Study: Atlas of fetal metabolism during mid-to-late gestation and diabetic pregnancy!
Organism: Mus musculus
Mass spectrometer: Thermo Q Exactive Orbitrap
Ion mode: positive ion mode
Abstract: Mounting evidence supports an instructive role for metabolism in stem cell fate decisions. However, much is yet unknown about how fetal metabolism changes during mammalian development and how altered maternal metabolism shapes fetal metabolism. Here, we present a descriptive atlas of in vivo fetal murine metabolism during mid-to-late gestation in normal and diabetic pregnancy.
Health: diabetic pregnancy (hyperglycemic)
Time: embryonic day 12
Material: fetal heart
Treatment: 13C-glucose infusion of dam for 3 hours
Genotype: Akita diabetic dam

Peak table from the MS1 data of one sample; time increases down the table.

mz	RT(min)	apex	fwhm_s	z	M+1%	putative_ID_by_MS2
218.1390	3.83	6.7e5	48	1	26
215.1393	3.83	3.2e5	22	1	11
114.0667	3.88	1.5e6	35	1	4
239.1393	3.88	3.6e5	142	-	-
158.1178	3.94	1.0e6	41	1	9	C8H16NO2+
241.1549	3.99	7.7e5	117	-	-	C12H21N2O3+
132.0659	3.99	5.3e5	48	-	-	C5H10NO3+
166.0865	4.09	1.6e7	28	-	-	C9H12NO2+
167.0910	4.09	3.5e6	31	1	4
120.0812	4.09	1.8e6	28	1	9	C8H10N+
184.1183	4.09	1.4e6	35	1	7	C6H18NO5+
180.0328	4.09	3.9e5	31	1	5
332.1705	4.09	3.3e5	25	1	14
377.1743	4.09	2.7e5	25	1	17
189.0736	4.15	1.1e6	35	1	6
88.0764	4.20	1.5e6	19	1	4
137.0461	4.25	4.0e6	12	-	-
137.0811	4.25	3.7e6	25	1	5
154.1076	4.25	1.2e6	25	1	6
119.0707	4.25	3.1e5	25	-	-
104.0712	4.31	9.0e5	166	-	-
302.1250	4.31	4.1e5	19	1	12
144.1021	4.41	2.2e6	38	1	8	C7H14NO2+
362.0862	4.41	5.1e5	38	1	12
262.1651	4.41	3.7e5	41	1	13
298.1862	4.41	3.3e5	22	1	12
138.0493	4.41	3.0e5	35	1	8
228.0980	4.51	3.3e5	35	1	10
159.0280	4.51	3.1e5	35	1	8
209.0922	4.57	1.3e6	32	1	11	Kynurenine, C10H12N2O3 [M+H]+
268.1406	4.57	1.0e6	31	1	15
204.1551	4.57	4.7e5	35	1	12
204.1155	4.57	3.5e5	38	-	-
121.0724	4.62	2.3e6	25	1	6
204.0929	4.62	4.3e5	19	-	-
162.0763	4.67	5.5e5	32	1	18	Glutamic acid gamma methyl ester, C6H11NO4 [M+H]+
204.1334	4.67	3.9e5	35	1	12
204.1232	4.72	6.3e7	35	1	11	C9H18NO4+
132.1022	4.72	2.3e7	44	1	0
133.1055	4.72	1.6e6	44	1	3
86.0971	4.72	8.5e5	41	1	6
118.0520	4.78	4.8e5	22	-	-
219.0977	4.78	3.4e5	31	1	18
343.1898	4.78	3.2e5	44	1	13
204.0461	4.78	3.2e5	32	-	-
118.0720	4.83	5.8e5	32	1	6
118.1204	4.83	4.5e5	28	1	7
118.0867	4.88	7.4e7	32	1	0
119.0900	4.88	4.0e6	28	1	2
133.0320	4.88	9.2e5	13	1	7
248.1495	4.93	5.7e6	32	1	12	CAR 4:0;O, C11H21NO5 [M+H]+
121.0724	4.93	5.6e5	16	-	-
118.0710	4.93	5.0e5	13	1	7
118.0823	4.93	4.8e5	32	-	-
118.0832	4.93	3.8e5	28	-	-
269.0882	4.93	3.7e5	35	1	18
150.0586	4.99	1.4e7	29	1	7	Methionine, C5H11NO2S [M+H]+
118.1015	4.99	7.4e5	16	-	-
118.0527	4.99	5.0e5	19	-	-
189.0873	4.99	3.0e5	32	1	11
133.0321	5.04	1.1e6	16	1	6
118.1215	5.04	3.7e5	22	-	-
134.1178	5.09	6.6e6	32	1	0
234.0773	5.09	7.7e5	193	-	-
205.0975	5.14	3.9e6	25	1	13	C11H13N2O2+
188.0709	5.14	1.3e6	25	1	13
135.1212	5.14	4.4e5	29	-	-
148.0607	5.20	7.2e5	28	1	6
138.0552	5.25	1.1e6	29	1	7	C7H8NO2+
350.1036	5.36	9.1e5	16	1	12
405.1426	5.36	8.5e5	16	1	18
332.1471	5.36	5.8e5	16	1	11
139.0504	5.36	3.7e5	25	1	7
401.0976	5.42	2.4e6	16	1	12
244.0932	5.42	2.2e6	29	1	10
223.0344	5.42	1.6e6	31	1	6
304.1158	5.42	1.4e6	22	1	10
218.0790	5.42	9.0e5	22	1	5
444.1381	5.42	8.2e5	19	1	17
434.1224	5.42	6.4e5	28	1	14
112.0511	5.42	6.2e5	32	1	6
157.0610	5.42	3.2e5	29	1	6
201.0525	5.46	1.5e7	25	1	5
166.1076	5.46	3.0e6	22	1	6
423.0795	5.46	1.7e6	22	1	11
104.0712	5.46	1.2e6	76	-	-
148.0970	5.46	8.5e5	25	1	7
212.0913	5.46	3.5e5	31	-	-
212.0953	5.52	2.1e7	70	1	7	C7H18NO4S+
616.1774	5.52	4.2e5	115	1	35
72.0815	5.52	3.5e5	9	-	-
318.1315	5.57	6.9e6	19	1	11
130.0865	5.62	1.6e6	25	1	8	C6H12NO2+
330.1314	5.62	5.9e5	19	1	11
72.0816	5.62	5.8e5	12	1	5
329.1742	5.62	4.8e5	19	1	12
194.0849	5.62	3.8e5	349	-	-	C7H16NO3S+
152.0569	5.67	6.9e5	25	1	8
316.1157	5.73	1.4e6	16	1	12
378.1331	5.73	7.2e5	25	-	-
116.0710	5.78	6.8e7	9	-	-
70.0659	5.78	4.0e5	9	-	-
194.1025	5.78	3.5e5	25	-	-
116.0373	5.83	8.1e5	16	1	7
116.0589	5.83	6.5e5	12	-	-
327.1585	5.88	2.4e6	29	1	14
116.0677	5.88	1.8e6	16	1	3
116.0840	5.88	1.2e6	9	1	3
116.0627	5.88	4.8e5	16	-	-
116.0644	5.88	4.1e5	19	1	15
160.0970	5.88	3.6e5	25	1	8
117.0743	5.93	1.1e7	16	1	16
231.1341	5.93	3.5e6	23	1	12	C10H19N2O4+
116.0849	5.93	2.0e6	23	1	2
116.0668	5.93	1.5e6	26	1	4
116.1040	5.93	1.1e6	16	1	7
116.0561	5.93	9.4e5	29	1	12
116.0367	5.93	5.7e5	13	1	9
116.0655	5.93	5.3e5	29	1	12
731.2405	5.93	4.9e5	23	1	47
116.0542	5.93	4.4e5	29	-	-
116.0527	5.93	3.3e5	13	-	-
116.0710	5.99	1.7e8	23	1	0
170.0926	5.99	2.0e6	32	1	7	C7H12N3O2+
117.0681	5.99	6.8e5	26	-	-
189.1235	5.99	2.8e5	26	-	-
117.0742	6.04	1.1e7	20	1	16
116.0575	6.04	1.8e6	32	1	6
116.1045	6.04	1.1e6	16	1	7
116.0754	6.04	1.1e6	16	-	-
138.0527	6.04	7.3e5	23	1	6
116.0775	6.04	4.5e5	26	-	-
116.0390	6.04	3.9e5	29	-	-
229.1549	6.04	2.9e5	26	-	-
116.0880	6.10	4.0e5	23	1	10
182.0814	6.15	3.1e6	26	1	10	Tyrosine, C9H11NO3 [M+H]+
116.0382	6.15	8.2e5	19	-	-
162.1337	6.15	6.0e5	13	-	-
133.0610	6.15	5.4e5	29	-	-
146.0813	6.15	5.0e5	22	-	-	C6H12NO3+
143.0817	6.15	3.8e5	26	-	-
122.0664	6.15	3.7e5	26	-	-
122.0952	6.15	3.6e5	13	-	-
122.0815	6.21	3.7e7	26	1	0
123.0849	6.21	1.6e6	26	1	14
162.0850	6.21	3.0e5	19	-	-
333.1691	6.26	3.5e6	29	1	11
162.1052	6.26	8.9e5	19	-	-
162.1182	6.26	8.1e5	16	-	-
160.1567	6.26	4.8e5	13	1	9
162.1034	6.26	4.1e5	19	-	-
160.1263	6.26	3.8e5	19	-	-
162.1126	6.32	1.5e8	26	1	8	C7H16NO3+
160.1335	6.32	5.8e7	26	1	0
161.1369	6.32	5.0e6	26	1	6
163.1099	6.32	4.9e5	26	1	9
146.1178	6.37	3.1e6	26	1	7	C7H16NO2+
162.1061	6.37	8.0e5	26	-	-
160.1273	6.37	3.8e5	22	-	-
160.1547	6.37	3.8e5	13	1	11
175.1080	6.42	3.2e6	26	1	7
166.0534	6.42	1.2e6	22	1	6	Methionine sulfoxide, C5H11NO3S [M+H]+
197.0899	6.42	3.2e5	22	-	-
162.0592	6.42	3.1e5	22	-	-
162.0909	6.47	5.4e5	16	-	-
104.0712	6.58	2.6e6	49	1	5
118.0868	6.63	1.6e6	29	-	-
247.0581	6.63	6.5e5	23	1	6
168.0771	6.75	5.1e5	20	1	7
205.0687	6.80	1.7e6	23	1	13
183.0868	6.80	1.2e6	17	1	13
180.0870	6.80	5.1e5	26	1	10	C6H14NO5+
211.0889	6.80	3.7e5	23	-	-
200.1133	6.80	3.4e5	17	1	15
284.1343	6.85	3.1e6	26	1	21
228.1081	6.85	1.3e6	13	1	13
198.0977	6.85	1.3e6	13	1	11
290.1544	6.85	1.0e6	23	1	4
158.1543	6.85	7.2e5	26	1	9
210.0977	6.85	5.1e5	13	1	11
713.0679	6.85	4.1e5	13	-	-
711.0708	6.85	3.4e5	13	-	-
715.0650	6.85	3.2e5	13	-	-
287.1443	6.85	3.0e5	26	1	24
282.1186	6.91	5.4e5	22	1	23
233.0636	6.96	1.5e6	22	1	11
191.1030	6.96	4.4e5	19	1	7
120.0660	7.02	1.6e7	19	1	4	C4H10NO3+
102.0556	7.02	9.0e5	16	1	4
263.0739	7.02	7.0e5	22	1	11
106.0868	7.02	6.0e5	12	-	-
252.1082	7.02	3.6e5	23	1	26	C9H18NO7+
74.0609	7.02	3.3e5	22	-	-
331.1534	7.02	3.1e5	19	1	12
250.0512	7.02	2.8e5	84	-	-
203.0530	7.07	1.2e6	29	1	18
234.0773	7.07	1.1e6	81	1	7
209.0732	7.07	3.6e5	22	-	-
229.1186	7.07	3.4e5	58	1	10
290.1349	7.07	2.8e5	25	1	18
